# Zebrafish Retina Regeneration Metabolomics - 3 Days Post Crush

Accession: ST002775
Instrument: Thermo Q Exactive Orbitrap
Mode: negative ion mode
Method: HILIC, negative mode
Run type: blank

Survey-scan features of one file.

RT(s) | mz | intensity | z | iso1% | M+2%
152 | 242.870 | 1.3e5 | - | - | -
152 | 438.687 | 1.0e5 | - | - | -
152 | 314.785 | 8.8e4 | - | - | -
152 | 170.090 | 5.4e4 | - | - | -
152 | 175.937 | 4.8e4 | - | - | -
152 | 297.154 | 4.1e4 | - | - | -
152 | 233.943 | 4.1e4 | - | - | -
152 | 112.987 | 3.7e4 | - | - | -
152 | 244.917 | 3.4e4 | - | - | -
153 | 317.780 | 1.7e5 | - | - | -
153 | 181.939 | 1.2e5 | - | - | -
153 | 258.845 | 8.4e4 | - | - | -
153 | 116.941 | 7.6e4 | - | - | -
153 | 296.863 | 5.9e4 | - | - | -
153 | 203.904 | 4.9e4 | - | - | -
153 | 110.035 | 4.6e4 | - | - | -
153 | 87.725 | 4.3e4 | - | - | -
153 | 168.986 | 3.9e4 | - | - | -
153 | 399.783 | 3.9e4 | - | - | -
153 | 186.158 | 3.8e4 | - | - | -
155 | 198.931 | 1.9e5 | - | - | -
155 | 131.019 | 4.8e4 | - | - | -
155 | 162.019 | 4.2e4 | - | - | -
155 | 205.134 | 3.6e4 | - | - | -
156 | 215.859 | 8.0e4 | - | - | -
156 | 173.045 | 6.7e4 | - | - | -
156 | 264.161 | 6.1e4 | - | - | -
156 | 191.119 | 5.7e4 | - | - | -
156 | 530.467 | 5.4e4 | - | - | -
157 | 117.925 | 6.5e4 | - | - | -
157 | 130.058 | 4.8e4 | - | - | -
157 | 219.852 | 4.7e4 | - | - | -
157 | 272.821 | 4.5e4 | - | - | -
157 | 138.030 | 3.4e4 | - | - | -
158 | 153.868 | 2.1e5 | - | - | -
158 | 116.920 | 1.3e5 | - | - | -
158 | 201.859 | 9.6e4 | - | - | -
158 | 463.013 | 7.0e4 | - | - | -
158 | 118.899 | 5.9e4 | - | - | -
158 | 100.003 | 5.2e4 | - | - | -
